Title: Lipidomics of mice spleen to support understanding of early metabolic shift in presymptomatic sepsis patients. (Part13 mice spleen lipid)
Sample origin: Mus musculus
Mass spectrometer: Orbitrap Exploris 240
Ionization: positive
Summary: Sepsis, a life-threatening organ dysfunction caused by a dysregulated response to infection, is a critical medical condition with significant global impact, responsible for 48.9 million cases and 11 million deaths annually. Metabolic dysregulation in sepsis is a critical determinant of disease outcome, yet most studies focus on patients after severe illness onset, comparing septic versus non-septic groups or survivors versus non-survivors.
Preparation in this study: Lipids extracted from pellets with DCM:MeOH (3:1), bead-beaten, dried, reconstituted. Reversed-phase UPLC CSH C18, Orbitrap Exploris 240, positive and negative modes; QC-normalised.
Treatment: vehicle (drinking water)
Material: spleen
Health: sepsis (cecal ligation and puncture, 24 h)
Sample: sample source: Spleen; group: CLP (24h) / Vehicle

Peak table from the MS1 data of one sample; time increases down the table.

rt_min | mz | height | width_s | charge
13.32 | 1120.222 | 4.7e5 | 7 | -
13.32 | 775.910 | 4.7e5 | 7 | -
13.32 | 808.151 | 4.4e5 | 6 | 3
13.32 | 863.255 | 4.3e5 | 5 | -
13.32 | 795.475 | 4.3e5 | 5 | -
13.32 | 817.724 | 4.3e5 | 7 | -
13.33 | 824.653 | 1.4e6 | 7 | -
13.33 | 788.579 | 6.4e5 | 10 | -
13.33 | 801.475 | 5.7e5 | 5 | -
13.33 | 796.807 | 5.5e5 | 3 | -
13.33 | 877.644 | 5.4e5 | 7 | -
13.33 | 815.976 | 5.4e5 | 7 | -
13.33 | 950.705 | 5.1e5 | 7 | -
13.33 | 772.459 | 5.0e5 | 7 | -
13.33 | 788.692 | 4.8e5 | 5 | -
13.33 | 792.085 | 4.6e5 | 7 | -
13.33 | 830.486 | 4.6e5 | 7 | -
13.33 | 874.671 | 4.4e5 | 3 | -
13.33 | 770.900 | 4.2e5 | 3 | -
13.33 | 848.501 | 4.1e5 | 4 | -
13.33 | 811.262 | 4.1e5 | 3 | 3
13.33 | 769.457 | 4.0e5 | 3 | -
13.33 | 798.475 | 3.8e5 | 5 | -
13.34 | 795.256 | 6.4e5 | 10 | 3
13.34 | 782.355 | 5.3e5 | 5 | -
13.34 | 796.698 | 5.0e5 | 5 | -
13.34 | 1312.251 | 4.3e5 | 10 | -
13.34 | 814.937 | 4.3e5 | 5 | -
13.35 | 610.540 | 1.8e6 | 4 | 1
13.35 | 644.598 | 1.1e6 | 4 | 1
13.35 | 626.514 | 7.8e5 | 3 | -
13.35 | 983.260 | 6.8e5 | 3 | -
13.35 | 666.579 | 6.7e5 | 3 | -
13.35 | 804.930 | 6.7e5 | 7 | -
13.35 | 982.258 | 6.2e5 | 3 | -
13.35 | 787.024 | 6.2e5 | 5 | -
13.35 | 810.040 | 4.5e5 | 5 | -
13.35 | 809.597 | 4.4e5 | 5 | 3
13.35 | 817.482 | 4.1e5 | 5 | -
13.35 | 962.317 | 3.5e5 | 8 | -
13.36 | 605.585 | 1.0e6 | 4 | 1
13.36 | 863.140 | 5.7e5 | 6 | -
13.36 | 833.610 | 5.4e5 | 6 | -
13.36 | 570.547 | 4.8e5 | 3 | -
13.36 | 775.683 | 4.6e5 | 5 | -
13.36 | 288.922 | 4.4e5 | 15 | -
13.37 | 892.298 | 1.5e6 | 4 | 1
13.37 | 936.269 | 7.7e5 | 3 | 1
13.37 | 1256.187 | 6.6e5 | 14 | -
13.37 | 985.731 | 6.3e5 | 7 | -
13.37 | 843.624 | 6.0e5 | 13 | -
13.37 | 985.532 | 5.0e5 | 6 | -
13.37 | 1310.253 | 4.5e5 | 9 | 1
13.37 | 848.655 | 4.2e5 | 6 | -
13.37 | 824.279 | 4.2e5 | 8 | -
13.37 | 1313.251 | 3.7e5 | 9 | -
13.37 | 791.586 | 3.6e5 | 8 | -
13.37 | 828.651 | 3.4e5 | 12 | -
13.37 | 587.549 | 3.3e5 | 3 | -
13.39 | 1075.233 | 2.7e6 | 6 | 1
13.39 | 565.567 | 1.9e6 | 6 | 1
13.39 | 638.656 | 1.5e6 | 6 | 1
13.39 | 802.632 | 1.1e6 | 7 | 1
13.39 | 964.301 | 9.2e5 | 3 | 1
13.39 | 848.512 | 5.9e5 | 5 | -
13.39 | 1238.263 | 5.7e5 | 21 | -
13.39 | 783.911 | 4.7e5 | 9 | -
13.39 | 785.249 | 4.5e5 | 5 | -
13.39 | 952.287 | 4.5e5 | 3 | -
13.39 | 610.625 | 4.1e5 | 18 | -
13.39 | 997.340 | 4.0e5 | 6 | -
13.39 | 1227.406 | 3.2e5 | 5 | -
13.39 | 835.499 | 3.2e5 | 3 | -
13.39 | 1092.244 | 3.1e5 | 4 | -
13.40 | 833.952 | 4.1e5 | 5 | -
13.40 | 843.961 | 3.5e5 | 5 | -
13.40 | 776.081 | 3.4e5 | 3 | -
13.40 | 1242.168 | 3.2e5 | 5 | -
13.41 | 1065.133 | 1.6e6 | 5 | 1
13.41 | 1027.180 | 9.6e5 | 5 | 1
13.41 | 1132.275 | 6.6e5 | 6 | 1
13.41 | 1255.189 | 4.8e5 | 12 | -
13.41 | 770.604 | 4.5e5 | 4 | -
13.41 | 1032.170 | 4.4e5 | 7 | -
13.41 | 997.542 | 3.7e5 | 5 | -
13.41 | 1020.355 | 3.5e5 | 8 | -
13.41 | 304.300 | 3.0e5 | 10 | -
13.41 | 1256.427 | 2.9e5 | 6 | -
13.42 | 1086.250 | 3.5e6 | 6 | -
13.42 | 1051.154 | 2.7e6 | 6 | 1
13.42 | 1050.152 | 2.4e6 | 5 | -
13.42 | 1049.155 | 1.9e6 | 5 | -
13.42 | 802.572 | 1.4e6 | 4 | 1
13.42 | 1091.246 | 6.9e5 | 5 | -
13.42 | 1020.758 | 6.0e5 | 5 | -
13.42 | 853.635 | 5.9e5 | 5 | -
13.42 | 1070.219 | 5.7e5 | 4 | 1
13.42 | 824.554 | 4.7e5 | 4 | 1
13.42 | 1043.574 | 4.5e5 | 6 | -
13.42 | 1009.352 | 4.3e5 | 5 | -
13.42 | 1107.260 | 4.1e5 | 3 | -
13.42 | 1008.748 | 3.9e5 | 5 | -
13.42 | 1043.976 | 3.7e5 | 4 | -
13.42 | 1078.231 | 3.6e5 | 3 | -
13.42 | 863.311 | 3.5e5 | 3 | -
13.42 | 826.570 | 3.4e5 | 3 | -
13.42 | 1300.462 | 3.3e5 | 3 | -
13.42 | 1258.184 | 2.7e5 | 5 | -
13.43 | 804.591 | 2.3e6 | 4 | 1
13.43 | 799.668 | 1.2e6 | 5 | 1
13.43 | 800.268 | 1.1e6 | 4 | 1
13.43 | 937.126 | 5.8e5 | 3 | 1
13.43 | 1300.213 | 4.6e5 | 3 | -
13.43 | 750.709 | 4.0e5 | 5 | -
13.43 | 1159.180 | 3.1e5 | 10 | -
13.43 | 758.855 | 3.0e5 | 4 | -
13.44 | 670.222 | 9.5e5 | 4 | -
13.44 | 649.517 | 8.8e5 | 3 | 1
13.44 | 671.223 | 7.5e5 | 3 | -
13.44 | 672.222 | 5.4e5 | 3 | -
13.44 | 819.192 | 5.3e5 | 3 | -
13.44 | 953.303 | 4.8e5 | 3 | -
13.44 | 952.302 | 4.6e5 | 3 | -
13.44 | 686.441 | 4.2e5 | 14 | -
13.44 | 1150.311 | 2.9e5 | 3 | -
13.45 | 970.297 | 1.1e6 | 5 | -
13.45 | 644.561 | 7.8e5 | 3 | 1
13.45 | 368.425 | 6.9e5 | 21 | -
13.45 | 665.493 | 4.5e5 | 5 | -
13.45 | 627.535 | 4.4e5 | 3 | -
13.45 | 882.491 | 4.0e5 | 5 | -
13.45 | 1066.990 | 3.9e5 | 5 | -
13.45 | 1210.273 | 3.8e5 | 13 | -
13.45 | 891.211 | 3.7e5 | 3 | -
13.45 | 767.288 | 3.5e5 | 4 | -
13.45 | 1066.792 | 3.1e5 | 5 | -
13.45 | 1055.585 | 2.8e5 | 4 | -
13.46 | 866.664 | 2.3e6 | 5 | 1
13.46 | 1134.787 | 5.3e5 | 3 | 1
13.46 | 1078.602 | 3.4e5 | 6 | -
13.46 | 893.213 | 3.1e5 | 7 | -
13.47 | 783.729 | 2.9e5 | 3 | -
13.48 | 774.637 | 3.3e6 | 8 | 1
13.48 | 670.577 | 7.3e5 | 3 | -
13.48 | 622.614 | 5.7e5 | 14 | 1
13.48 | 728.265 | 5.3e5 | 3 | -
13.48 | 985.341 | 3.8e5 | 5 | -
13.48 | 691.505 | 3.4e5 | 3 | -
13.48 | 1101.616 | 3.2e5 | 5 | -
13.48 | 1090.410 | 3.0e5 | 3 | -
13.48 | 904.334 | 2.7e5 | 5 | -
13.48 | 675.533 | 2.7e5 | 3 | -
13.49 | 1162.282 | 1.7e6 | 5 | 1
13.49 | 1165.283 | 1.1e6 | 5 | 1
13.49 | 1011.251 | 1.0e6 | 5 | -
13.49 | 878.161 | 8.2e5 | 4 | -
13.49 | 1010.249 | 7.9e5 | 4 | -
13.49 | 950.203 | 6.3e5 | 6 | 1
13.49 | 1136.641 | 6.1e5 | 3 | -
13.49 | 911.514 | 4.4e5 | 4 | -
13.49 | 1209.274 | 4.0e5 | 9 | -
13.49 | 1344.239 | 3.0e5 | 8 | -
13.49 | 792.021 | 3.0e5 | 3 | -
13.50 | 1118.223 | 1.8e6 | 4 | 1
13.50 | 1177.294 | 1.6e6 | 5 | 1
13.50 | 1084.345 | 1.1e6 | 3 | 1
13.50 | 1141.201 | 1.0e6 | 3 | 1
13.50 | 877.160 | 8.6e5 | 3 | -
13.50 | 879.160 | 7.4e5 | 3 | 1
13.50 | 1140.210 | 7.0e5 | 3 | -
13.50 | 1155.183 | 5.9e5 | 4 | 1
13.50 | 704.559 | 5.8e5 | 4 | -
13.50 | 1025.261 | 5.5e5 | 4 | -
13.50 | 1148.252 | 4.7e5 | 3 | -
13.50 | 940.700 | 4.5e5 | 3 | -
13.50 | 973.204 | 3.8e5 | 3 | -
13.50 | 1220.347 | 3.6e5 | 8 | -
13.52 | 850.669 | 2.2e6 | 6 | 1
13.52 | 849.273 | 1.4e6 | 8 | -
13.52 | 1175.284 | 9.7e5 | 6 | -
13.52 | 802.249 | 5.0e5 | 3 | 1
13.52 | 703.215 | 3.4e5 | 14 | -
13.52 | 1125.031 | 2.8e5 | 5 | -
13.53 | 782.607 | 2.6e6 | 5 | 1
13.53 | 1284.276 | 8.2e5 | 6 | 1
13.53 | 1345.239 | 3.4e5 | 10 | -
13.54 | 817.193 | 3.5e6 | 3 | 1
13.54 | 862.288 | 3.4e6 | 4 | 1
13.54 | 824.653 | 3.0e6 | 5 | 1
13.54 | 708.512 | 2.4e6 | 22 | 1
13.54 | 945.200 | 2.0e6 | 3 | 1
13.54 | 998.292 | 1.9e6 | 5 | 1
13.54 | 548.504 | 1.8e6 | 5 | 1
13.54 | 929.222 | 1.3e6 | 3 | 1
13.54 | 951.287 | 1.0e6 | 4 | -
13.54 | 1222.248 | 9.8e5 | 5 | 1
13.54 | 685.436 | 7.8e5 | 21 | -
13.54 | 1446.159 | 5.2e5 | 5 | 1
13.54 | 741.195 | 3.1e5 | 3 | -
13.54 | 1192.239 | 3.1e5 | 3 | -
13.55 | 980.333 | 3.1e6 | 4 | 1
13.55 | 1387.192 | 1.1e6 | 3 | 1
13.55 | 950.285 | 8.9e5 | 3 | -
13.55 | 1255.280 | 8.0e5 | 20 | 1
13.55 | 667.526 | 5.9e5 | 3 | -
13.55 | 739.552 | 5.0e5 | 20 | -
13.55 | 1443.256 | 5.0e5 | 3 | -
13.55 | 569.434 | 4.9e5 | 3 | -
13.55 | 1296.345 | 4.3e5 | 3 | 1
13.55 | 1102.196 | 3.2e5 | 6 | -
13.56 | 686.573 | 1.1e6 | 3 | 1
13.56 | 662.572 | 8.1e5 | 3 | -
13.56 | 691.528 | 8.0e5 | 3 | 1
13.56 | 1236.265 | 6.5e5 | 5 | 1
13.56 | 707.500 | 5.8e5 | 3 | -
13.56 | 1340.335 | 5.3e5 | 5 | 1
13.56 | 468.389 | 3.6e5 | 8 | -
13.56 | 796.663 | 3.5e5 | 3 | -
13.56 | 682.487 | 3.1e5 | 11 | -
13.56 | 361.366 | 3.0e5 | 10 | -
13.57 | 730.575 | 3.2e6 | 5 | 1
13.57 | 1058.256 | 3.2e6 | 4 | 1
13.57 | 908.281 | 2.7e6 | 3 | 1
13.57 | 1007.344 | 1.5e6 | 3 | -
13.57 | 890.233 | 1.5e6 | 5 | 1
13.57 | 1114.316 | 1.5e6 | 3 | -
13.57 | 752.558 | 7.4e5 | 4 | -
13.57 | 297.082 | 4.7e5 | 18 | -
13.57 | 760.222 | 4.7e5 | 3 | -
13.58 | 889.233 | 1.7e6 | 3 | -
13.58 | 990.240 | 1.6e6 | 3 | -
13.58 | 1116.313 | 1.3e6 | 3 | 1
13.58 | 877.161 | 8.4e5 | 3 | -
13.59 | 916.679 | 1.1e6 | 3 | 1
13.60 | 806.606 | 2.1e6 | 5 | 1
13.60 | 826.668 | 2.1e6 | 5 | 1
13.60 | 1370.363 | 1.4e6 | 5 | 1
13.60 | 876.684 | 1.0e6 | 5 | -
13.61 | 1111.291 | 3.1e6 | 3 | -
13.61 | 1131.305 | 1.8e6 | 4 | -
13.61 | 371.101 | 1.5e6 | 10 | -
13.61 | 824.613 | 1.4e6 | 4 | -
13.61 | 286.586 | 1.3e6 | 4 | -
13.61 | 426.320 | 1.2e6 | 4 | -
13.61 | 429.089 | 1.2e6 | 6 | -
13.61 | 287.336 | 1.1e6 | 3 | -
13.61 | 445.120 | 1.0e6 | 5 | -
13.61 | 341.018 | 7.5e5 | 4 | -
13.62 | 1173.338 | 3.5e6 | 4 | -
13.62 | 1147.542 | 2.8e6 | 4 | -
13.62 | 268.978 | 2.5e6 | 5 | -
13.62 | 851.639 | 2.5e6 | 4 | 1
13.62 | 285.010 | 2.5e6 | 3 | -
13.62 | 1133.299 | 1.9e6 | 3 | -
13.62 | 286.837 | 1.8e6 | 3 | -
13.62 | 287.086 | 1.7e6 | 3 | -
13.62 | 1172.341 | 1.6e6 | 3 | -
13.62 | 972.733 | 1.4e6 | 4 | -
13.62 | 1207.299 | 1.2e6 | 5 | -
13.62 | 287.076 | 1.1e6 | 3 | -
13.62 | 225.043 | 1.0e6 | 5 | -
13.62 | 223.064 | 8.9e5 | 8 | -
13.62 | 227.450 | 7.2e5 | 6 | -
13.63 | 1250.283 | 3.3e6 | 13 | 1
13.63 | 903.655 | 1.4e6 | 5 | -
13.63 | 308.026 | 1.3e6 | 5 | -
13.65 | 980.333 | 3.1e6 | 4 | 1
13.65 | 800.653 | 2.8e6 | 5 | 1
13.65 | 817.193 | 1.8e6 | 3 | -
13.65 | 696.239 | 1.8e6 | 3 | -
13.66 | 954.300 | 2.3e6 | 3 | 1
13.66 | 953.301 | 2.3e6 | 3 | -
13.66 | 818.193 | 2.1e6 | 3 | 1
13.66 | 693.564 | 1.8e6 | 3 | 1
13.66 | 1297.344 | 1.4e6 | 5 | 1
13.66 | 1141.206 | 1.0e6 | 4 | 1
13.66 | 891.229 | 9.7e5 | 3 | 1
13.66 | 1000.287 | 9.7e5 | 3 | -
13.66 | 889.232 | 9.2e5 | 3 | -
13.67 | 680.480 | 2.4e6 | 63 | -
13.67 | 1162.280 | 2.4e6 | 5 | 1
13.67 | 1176.289 | 1.9e6 | 9 | 1
13.67 | 1120.223 | 1.8e6 | 3 | -
13.67 | 998.288 | 1.2e6 | 4 | -
13.67 | 313.274 | 8.9e5 | 3 | -
13.67 | 1175.284 | 8.7e5 | 3 | -
13.67 | 1156.185 | 6.3e5 | 5 | -
13.67 | 614.571 | 5.4e5 | 3 | -
13.67 | 1025.363 | 5.3e5 | 3 | -
13.67 | 653.467 | 5.1e5 | 3 | -
13.67 | 371.240 | 5.0e5 | 7 | -
13.67 | 1158.182 | 3.8e5 | 9 | -
13.67 | 1161.269 | 3.4e5 | 3 | -
13.67 | 1225.331 | 2.8e5 | 5 | -
13.68 | 628.588 | 6.0e5 | 3 | -
13.68 | 659.483 | 5.9e5 | 4 | 1
13.68 | 1024.363 | 5.1e5 | 3 | -
13.68 | 739.553 | 5.1e5 | 15 | -
13.68 | 682.486 | 4.1e5 | 5 | -
13.68 | 1103.194 | 4.0e5 | 5 | 1
13.68 | 1212.271 | 3.2e5 | 15 | -
13.68 | 1266.341 | 3.2e5 | 8 | -
13.68 | 850.252 | 2.7e5 | 4 | -
13.69 | 1132.274 | 2.1e6 | 4 | 1
13.69 | 651.532 | 1.2e6 | 4 | 1
13.69 | 629.551 | 1.0e6 | 3 | -
13.69 | 646.577 | 9.8e5 | 4 | 1
13.69 | 1208.282 | 8.7e5 | 8 | -
13.69 | 1210.275 | 8.1e5 | 10 | -
13.69 | 1224.251 | 6.1e5 | 6 | -
13.69 | 1084.344 | 5.3e5 | 3 | 1
13.69 | 852.684 | 5.0e5 | 13 | 1
13.69 | 1346.238 | 4.6e5 | 14 | -
13.69 | 1264.347 | 3.8e5 | 9 | -
13.69 | 1401.302 | 3.6e5 | 13 | 1
13.69 | 1289.268 | 3.2e5 | 14 | -
13.69 | 537.535 | 3.2e5 | 15 | -
13.69 | 438.379 | 3.1e5 | 14 | -
13.70 | 1442.256 | 2.8e6 | 5 | 1
13.70 | 842.664 | 2.3e6 | 6 | 1
13.70 | 1268.253 | 6.3e5 | 5 | 1
13.70 | 1186.019 | 5.7e5 | 3 | -
13.70 | 1324.317 | 3.8e5 | 3 | -
13.70 | 1326.309 | 3.2e5 | 5 | 1
13.70 | 826.631 | 3.1e5 | 3 | -
13.70 | 804.587 | 2.9e5 | 3 | -
13.71 | 1430.237 | 6.6e5 | 5 | 1
13.71 | 756.591 | 6.4e5 | 5 | 1
13.71 | 1414.221 | 6.2e5 | 7 | 1
13.71 | 839.700 | 5.0e5 | 5 | 1
13.71 | 1239.266 | 2.7e5 | 5 | -
13.72 | 617.512 | 2.9e6 | 4 | 1
13.72 | 612.556 | 2.4e6 | 4 | 1
13.72 | 722.528 | 1.7e6 | 37 | 1
13.72 | 782.607 | 1.4e6 | 5 | 1
13.72 | 633.486 | 1.3e6 | 4 | 1
13.73 | 704.619 | 1.1e6 | 3 | 1
13.73 | 1174.284 | 6.4e5 | 3 | -
13.73 | 1270.243 | 6.0e5 | 9 | -
13.73 | 771.638 | 3.9e5 | 3 | -
13.73 | 808.622 | 3.6e5 | 4 | -
13.74 | 892.679 | 3.0e6 | 5 | 1
13.74 | 950.324 | 1.9e6 | 3 | 1
13.74 | 1324.172 | 1.4e6 | 3 | 1
13.74 | 690.603 | 1.3e6 | 3 | 1
13.74 | 1338.189 | 1.2e6 | 3 | 1
13.74 | 964.337 | 9.4e5 | 3 | 1
13.74 | 979.355 | 8.5e5 | 3 | -
13.74 | 978.353 | 8.2e5 | 3 | -
13.74 | 613.462 | 5.3e5 | 3 | -
13.74 | 1318.073 | 4.4e5 | 3 | 1
13.74 | 686.552 | 4.1e5 | 3 | -
13.74 | 341.305 | 3.4e5 | 3 | -
13.75 | 1044.223 | 4.2e5 | 14 | -
13.75 | 1265.343 | 3.3e5 | 9 | -
13.75 | 388.254 | 3.3e5 | 14 | -
13.77 | 693.566 | 2.3e6 | 5 | 1
13.77 | 929.223 | 2.1e6 | 4 | 1
13.77 | 866.664 | 1.6e6 | 5 | 1
13.77 | 1209.280 | 9.0e5 | 8 | -
13.77 | 884.712 | 2.6e5 | 5 | -
13.78 | 889.233 | 3.1e6 | 4 | -
13.78 | 890.234 | 3.0e6 | 4 | 1
13.78 | 1132.274 | 2.3e6 | 6 | 1
13.78 | 946.200 | 2.1e6 | 4 | 1
13.78 | 945.199 | 2.0e6 | 4 | -
13.78 | 1447.160 | 1.6e6 | 7 | 1
13.78 | 688.613 | 1.6e6 | 4 | 1
13.78 | 639.576 | 1.2e6 | 5 | -
13.78 | 908.279 | 1.0e6 | 8 | -
13.78 | 909.280 | 9.9e5 | 7 | 1
13.78 | 817.193 | 8.9e5 | 3 | -
13.78 | 1025.217 | 7.6e5 | 4 | -
13.78 | 653.571 | 6.0e5 | 3 | -
13.78 | 828.649 | 3.6e5 | 9 | 1
13.78 | 624.236 | 2.9e5 | 14 | -
13.78 | 1027.215 | 2.7e5 | 3 | -
13.79 | 643.528 | 2.0e6 | 4 | -
13.79 | 1446.159 | 1.1e6 | 5 | -
13.79 | 818.193 | 7.9e5 | 5 | 1
13.79 | 1024.219 | 6.5e5 | 5 | -
13.79 | 1023.219 | 6.1e5 | 5 | -
13.79 | 848.272 | 4.8e5 | 3 | 1
13.79 | 907.246 | 4.7e5 | 3 | -
13.79 | 1141.205 | 3.6e5 | 3 | -
13.79 | 834.220 | 3.5e5 | 3 | -
13.79 | 601.517 | 3.2e5 | 3 | -
13.79 | 685.204 | 2.9e5 | 14 | -
13.80 | 746.326 | 5.8e5 | 3 | -
13.80 | 1088.282 | 4.3e5 | 6 | -
13.80 | 1086.282 | 3.9e5 | 3 | -
13.80 | 1045.220 | 3.0e5 | 8 | -
13.80 | 579.535 | 2.7e5 | 3 | -
13.81 | 1114.312 | 1.0e6 | 4 | 1
13.81 | 1042.226 | 4.6e5 | 9 | -
13.81 | 686.440 | 4.6e5 | 16 | -
13.81 | 848.718 | 4.2e5 | 3 | -
13.81 | 758.606 | 4.0e5 | 3 | -
13.81 | 1100.300 | 3.1e5 | 4 | -
13.81 | 1225.328 | 3.0e5 | 3 | -
